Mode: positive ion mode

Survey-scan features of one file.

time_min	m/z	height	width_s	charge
0.08	114.973	1.0e1	2	-
0.08	112.956	9.9e0	7	-
0.09	139.023	8.1e0	5	-
0.09	146.943	7.4e0	4	-
0.11	102.093	1.5e1	5	-
0.11	135.946	1.0e1	4	-
0.13	128.952	3.6e1	7	-
0.14	159.972	1.0e1	5	-
0.15	139.968	1.4e1	5	-
0.15	107.954	1.1e1	5	-
0.15	185.984	9.5e0	5	-
0.17	114.972	1.3e1	3	-
0.19	117.936	2.1e1	6	-
0.21	142.956	9.1e0	6	-
0.21	139.026	8.1e0	8	-
0.23	112.960	1.1e1	9	-
0.23	185.994	6.1e0	4	-
0.25	100.933	7.5e0	5	-
0.25	135.947	2.0e1	9	-
0.25	139.967	1.3e1	3	-
0.27	128.954	4.1e1	7	-
0.28	128.949	3.3e1	9	-
0.28	143.956	2.5e1	7	-
0.29	114.973	9.1e0	4	-
0.32	142.961	1.5e1	3	-
0.35	186.955	2.3e1	4	-
0.36	143.960	2.5e1	17	-
0.36	155.007	1.4e1	3	-
0.38	102.092	2.0e1	10	-
0.39	130.969	3.0e1	20	-
0.40	145.930	2.9e1	9	-
0.42	114.972	8.4e0	4	-
0.43	128.953	3.1e1	12	-
0.43	118.942	1.2e1	3	-
0.45	112.954	8.1e0	5	-
0.49	142.966	1.5e1	6	-
0.49	115.963	7.1e0	3	-
0.50	130.965	2.5e1	4	-
0.54	182.977	8.1e0	4	-
0.54	144.960	7.5e0	3	-
0.55	135.944	2.1e1	9	-
0.56	112.958	1.0e1	6	-
0.56	107.952	8.7e0	4	-
0.57	128.034	7.9e0	4	-
0.59	102.088	2.0e1	5	-
0.60	155.007	1.3e1	5	-
0.61	128.953	2.7e1	7	-
0.62	195.916	7.1e0	4	-
0.63	143.955	1.8e1	5	-
0.63	112.963	1.2e1	4	-
0.64	117.936	2.5e1	11	-
0.67	130.966	2.5e1	2	-
0.68	146.168	4.3e1	4	-
0.69	703.799	1.2e1	3	-
0.69	110.267	1.1e1	3	-
0.69	500.941	7.1e0	4	-
0.70	296.943	5.3e1	3	-
0.70	105.003	3.5e1	4	-
0.70	156.014	1.4e1	4	-
0.70	189.101	1.1e1	5	-
0.71	170.068	5.4e1	3	-
0.71	412.926	5.2e1	3	-
0.71	244.022	4.5e1	3	-
0.71	496.903	4.1e1	3	-
0.71	441.875	4.1e1	4	-
0.71	555.859	3.6e1	3	-
0.71	133.001	3.2e1	3	-
0.71	130.017	3.0e1	4	-
0.71	497.910	2.5e1	3	-
0.71	147.056	2.0e1	4	-
0.71	265.936	1.7e1	3	-
0.72	131.040	3.2e1	4	-
0.72	644.858	3.2e1	4	-
0.72	256.945	2.9e1	3	-
0.72	152.039	2.7e1	3	-
0.72	244.869	1.9e1	3	-
0.72	445.831	1.8e1	4	-
0.72	468.906	1.1e1	3	-
0.72	886.313	8.1e0	3	-
0.73	113.967	2.6e1	3	-
0.73	443.873	1.5e1	4	-
0.74	186.963	1.2e1	4	-
0.78	1206.418	5.1e1	2	-
0.78	1385.381	5.0e1	3	-
0.78	1467.318	3.9e1	2	-
0.78	1496.295	3.6e1	3	-
0.78	996.526	3.5e1	2	-
0.79	950.557	3.5e1	3	-
0.79	1173.966	3.2e1	2	-
0.79	1558.263	2.9e1	3	-
0.79	1198.434	5.2e1	3	-
0.82	486.710	3.9e1	2	-
0.83	472.878	5.3e1	3	-
0.83	176.894	3.8e1	4	-
0.85	186.016	5.2e1	3	-
0.85	120.067	3.0e1	4	-
0.85	294.131	1.7e1	3	-
0.85	225.010	1.5e1	3	-
0.87	118.088	5.3e1	4	-
0.87	202.955	2.0e1	2	-
0.88	203.051	1.6e1	4	-
0.88	114.973	1.3e1	5	-
0.89	249.039	3.1e1	4	-
0.89	255.105	3.1e1	4	-
0.89	291.006	1.7e1	5	-
0.90	159.051	5.2e1	3	-
0.90	591.051	3.6e1	3	-
0.93	503.210	5.3e1	3	-
0.93	106.049	2.1e1	7	-
0.93	492.184	1.6e1	4	-
0.94	264.023	3.4e1	5	-
0.94	115.040	2.9e1	5	-
0.94	462.181	2.9e1	4	-
0.94	189.035	2.6e1	4	-
0.95	1080.275	4.6e1	3	-
0.95	184.075	1.2e1	5	-
0.96	541.635	4.4e1	3	-
0.96	448.166	3.9e1	3	-
0.96	707.211	3.8e1	3	-
0.96	354.103	2.5e1	4	-
0.96	726.199	1.8e1	4	-
0.96	805.182	1.7e1	6	-
0.96	174.075	2.8e1	3	-
0.96	1201.236	2.1e1	3	-
0.96	839.138	1.8e1	3	-
0.97	859.120	4.5e1	3	-
0.98	531.061	3.6e1	3	-
0.98	455.014	2.1e1	3	-
1.00	105.111	1.1e1	5	-
1.01	495.016	4.3e1	7	-
1.01	460.199	4.2e1	4	-
1.01	138.055	1.5e1	8	-
1.01	405.950	9.7e0	5	-
1.03	230.985	1.8e1	4	-
1.05	147.078	3.1e1	7	-
1.05	321.963	1.9e1	5	-
1.05	230.991	1.6e1	6	-
1.05	102.053	9.6e0	3	-
1.06	499.118	9.1e0	3	-
1.07	128.954	9.1e0	7	-
1.07	102.091	1.4e1	6	-
1.07	293.009	8.1e0	5	-
1.08	130.969	1.2e1	5	-
1.08	115.036	1.2e1	8	-
1.09	189.038	1.7e1	8	-
1.09	177.953	1.0e1	7	-
1.10	322.971	3.5e1	4	-
1.10	393.986	2.4e1	5	-
1.10	152.055	1.7e1	4	-
1.10	189.955	6.1e0	4	-
1.11	277.034	4.6e1	5	-
1.12	231.968	2.1e1	3	-
1.13	205.953	2.9e1	3	-
1.13	116.069	1.1e1	2	-
1.14	264.027	1.3e1	3	-
1.14	231.007	7.1e0	3	-
1.16	315.934	9.1e0	3	-
1.18	130.052	3.1e1	5	-
1.18	104.066	6.1e0	3	-
1.19	113.967	3.4e1	16	-
1.19	157.014	2.0e1	5	-
1.20	102.059	7.7e0	12	-
1.21	277.021	1.7e1	4	-
1.21	143.957	1.1e1	3	-
1.21	219.023	7.1e0	3	-
1.22	514.128	1.8e1	2	-
1.22	143.036	1.5e1	10	-
1.23	133.065	8.5e0	3	-
1.23	141.959	4.6e1	9	-
1.23	130.965	1.8e1	10	-
1.23	281.051	9.1e0	6	-
1.24	115.971	8.1e0	4	-
1.25	396.037	2.1e1	5	-
1.25	174.069	1.2e1	4	-
1.26	130.971	2.2e1	4	-
1.27	136.062	2.1e1	5	-
1.28	147.073	1.1e1	4	-
1.28	217.949	8.1e0	6	-
1.29	543.080	1.4e1	6	-
1.29	143.962	1.3e1	4	-
1.29	261.047	1.5e1	4	-
1.29	101.025	1.4e1	3	-
1.29	134.041	8.1e0	4	-
1.30	112.051	4.0e1	2	-
1.30	308.088	3.9e1	2	-
1.30	157.014	2.0e1	6	-
1.30	242.557	1.7e1	3	-
1.30	115.040	1.5e1	5	-
1.30	307.089	7.1e0	5	-
1.34	147.079	1.3e1	3	-
1.34	117.936	1.1e1	7	-
1.34	451.038	8.1e0	3	-
1.36	143.033	3.7e1	6	-
1.37	462.982	2.5e1	3	-
1.38	227.015	2.5e1	5	-
1.39	141.015	3.1e1	4	-
1.39	155.001	1.2e1	5	-
1.40	102.092	1.7e1	12	-
1.40	152.054	1.4e1	2	-
1.40	175.021	1.2e1	3	-
1.40	127.033	1.0e1	5	-
1.40	115.044	8.2e0	3	-
1.40	145.931	7.1e0	3	-
1.40	145.018	7.1e0	4	-
1.40	189.039	1.0e1	4	-
1.40	143.959	1.0e1	7	-
1.40	114.969	6.8e0	3	-
1.41	141.958	4.7e1	11	-
1.41	128.949	1.7e1	5	-
1.41	134.044	7.1e0	6	-
1.44	465.972	2.8e1	7	-
1.44	118.087	1.2e1	6	-
1.45	187.023	5.3e1	2	-
1.45	320.147	5.2e1	3	-
1.45	443.970	4.1e1	4	-
1.46	148.063	1.7e1	8	-
1.46	303.979	1.1e1	5	-
1.46	171.026	1.1e1	3	-
1.46	706.888	6.1e0	4	-
1.48	440.982	5.2e1	4	-
1.48	147.029	3.2e1	3	-
1.48	201.960	3.0e1	3	-
1.48	215.017	2.4e1	2	-
1.48	143.951	6.1e0	3	-
1.49	175.105	2.1e1	4	-
1.50	246.147	1.4e1	4	-
1.51	115.040	8.1e0	6	-
1.53	112.966	7.1e0	4	-
1.54	104.107	1.3e1	7	-
1.54	114.971	9.7e0	8	-
1.54	290.575	9.1e0	5	-
1.56	643.166	3.5e1	5	-
1.56	113.964	3.1e1	5	-
1.56	158.964	4.2e1	8	-
1.56	313.574	1.3e1	6	-
1.57	514.133	4.5e1	3	-
1.57	128.949	2.3e1	4	-
1.57	130.966	2.2e1	10	-
1.57	323.083	2.1e1	4	-
1.57	117.936	1.0e1	4	-
1.57	645.177	1.0e1	4	-
1.57	292.133	1.0e1	5	-
1.58	102.092	2.1e1	9	-
1.59	228.970	2.9e1	6	-
1.59	696.083	1.1e1	3	-
1.60	121.066	1.5e1	4	-
1.61	644.174	1.1e1	3	-
1.62	127.041	1.2e1	4	-
1.62	182.078	1.5e1	4	-
1.62	111.029	9.1e0	3	-
1.62	114.973	8.4e0	5	-
1.63	229.145	7.1e0	4	-
1.64	158.960	4.2e1	7	-
1.64	330.061	3.7e1	7	-
1.65	127.038	1.6e1	5	-
1.67	101.020	6.1e0	2	-
1.67	322.088	3.0e1	5	-
1.67	145.960	8.7e0	11	-
1.69	117.939	1.8e1	5	-
1.69	139.965	9.1e0	5	-
1.70	102.091	1.6e1	2	-
1.72	130.050	3.3e1	7	-
1.73	127.041	1.2e1	5	-
1.73	115.965	7.7e0	2	-
1.74	130.968	2.4e1	9	-
1.74	117.934	1.5e1	9	-
1.76	145.928	1.6e1	8	-
1.76	241.879	7.1e0	3	-
1.77	201.001	8.1e0	5	-
1.80	158.959	4.5e1	5	-
1.80	143.964	1.4e1	4	-
1.81	128.951	3.2e1	4	-
1.82	114.041	1.5e1	4	-
1.83	343.995	4.6e1	4	-
1.83	344.999	2.1e1	5	-
1.83	102.091	2.1e1	5	-
1.86	217.957	3.4e1	4	-
1.87	130.051	4.3e1	4	-
1.87	298.570	3.3e1	3	-
1.87	119.052	2.9e1	5	-
1.87	308.577	1.5e1	4	-
1.87	219.053	1.5e1	5	-
1.88	119.049	3.0e1	5	-
1.88	213.986	2.2e1	4	-
1.88	409.090	1.3e1	4	-
1.88	269.557	1.3e1	3	-
1.89	152.056	5.1e1	3	-
1.89	113.966	4.2e1	24	-
1.89	347.070	2.5e1	3	-
1.89	155.005	1.1e1	7	-
1.89	261.034	8.1e0	5	-
1.89	115.965	6.6e0	4	-
1.89	549.245	8.1e0	6	-
1.91	189.123	2.8e1	3	-
1.91	128.953	2.7e1	8	-
1.91	430.156	2.3e1	2	-
1.91	241.159	2.1e1	6	-
1.93	117.937	8.1e0	9	-
1.96	275.877	6.1e0	7	-
1.98	237.089	9.2e0	4	-
1.99	241.153	2.9e1	4	-
2.00	158.962	4.8e1	9	-
2.00	111.024	1.0e1	8	-
2.01	229.148	1.8e1	5	-
2.01	186.962	1.5e1	2	-
2.03	116.070	2.4e1	5	-
2.04	288.208	2.0e1	4	-
2.05	284.100	4.5e1	2	-
2.05	193.131	8.1e0	4	-
2.05	114.975	1.3e1	11	-
2.06	128.950	3.7e1	11	-
2.07	182.963	8.1e0	4	-
2.08	128.956	3.5e1	4	-
2.08	143.963	1.0e1	4	-
2.08	115.963	7.1e0	3	-
2.10	117.937	1.2e1	7	-
2.11	143.960	1.3e1	8	-
2.11	428.033	5.2e1	4	-
2.11	355.066	1.2e1	3	-
2.12	387.002	3.2e1	3	-
2.12	142.957	7.3e0	4	-
2.12	119.058	7.1e0	2	-
2.13	111.022	1.1e1	6	-
2.14	139.020	1.0e1	3	-
2.14	112.957	7.2e0	5	-
2.15	241.157	1.0e1	3	-
2.15	112.015	8.1e0	5	-
2.16	130.968	3.7e1	6	-
2.16	186.957	2.3e1	12	-
2.16	142.963	7.1e0	3	-
2.17	145.053	1.4e1	3	-
2.18	155.002	1.6e1	8	-
2.18	478.098	1.0e1	3	-
2.19	130.014	7.3e0	3	-
2.20	158.005	1.0e1	5	-
2.22	100.509	9.1e0	2	-
2.22	102.092	2.2e1	16	-
2.22	117.931	7.1e0	4	-
2.23	159.963	1.0e1	8	-
2.24	128.953	4.5e1	13	-
2.25	102.012	6.7e0	2	-
2.26	155.005	1.5e1	4	-
2.29	142.962	9.1e0	4	-
2.30	347.188	9.1e0	4	-
2.30	206.045	9.1e0	4	-
2.31	203.048	7.1e0	4	-
2.33	145.968	6.1e0	3	-
2.33	114.975	1.3e1	4	-
2.34	344.915	7.1e0	3	-
2.34	127.040	6.4e0	4	-
2.35	283.137	1.9e1	3	-
2.35	185.951	9.3e0	5	-
2.38	217.160	2.5e1	3	-
2.38	155.001	2.1e1	9	-
2.38	143.032	8.1e0	4	-
2.38	268.112	7.3e0	4	-
2.39	186.961	2.5e1	6	-
2.39	166.085	1.0e1	2	-
2.40	158.004	1.1e1	3	-
2.41	130.968	3.8e1	6	-
2.41	114.971	1.5e1	5	-
2.41	121.086	1.4e1	3	-
2.42	112.015	6.1e0	8	-
2.43	128.952	3.1e1	9	-
2.44	117.932	1.0e1	4	-
2.44	115.972	9.1e0	7	-
2.44	322.085	7.1e0	4	-
2.45	201.011	7.7e0	3	-
2.46	138.056	2.1e1	3	-
2.46	112.965	9.5e0	6	-
2.47	111.023	1.7e1	4	-
2.49	130.971	3.4e1	6	-
2.49	116.069	1.4e1	2	-
2.49	114.970	1.3e1	5	-
2.51	195.029	6.1e0	4	-
2.52	573.072	2.5e1	4	-
2.54	131.051	2.5e1	3	-
2.54	111.017	1.2e1	3	-
2.54	143.964	7.1e0	6	-
2.55	182.963	7.1e0	5	-
2.55	139.023	7.0e0	3	-
2.57	127.041	1.1e1	3	-
2.59	186.957	2.8e1	7	-
2.59	100.507	8.1e0	4	-
2.61	368.099	2.0e1	2	-
2.61	115.964	1.3e1	5	-
2.64	100.510	1.0e1	5	-
2.65	261.050	1.6e1	4	-
2.65	169.974	1.0e1	8	-
2.65	193.930	6.4e0	5	-
2.66	128.952	4.3e1	16	-
2.66	157.137	9.1e0	2	-
2.66	171.065	1.5e1	2	-
2.67	165.057	1.8e1	3	-
2.67	145.929	1.1e1	5	-
2.68	111.017	2.1e1	8	-
2.69	112.017	1.0e1	4	-
2.70	142.964	1.2e1	9	-
2.70	115.969	1.0e1	4	-
2.77	516.231	1.6e1	4	-
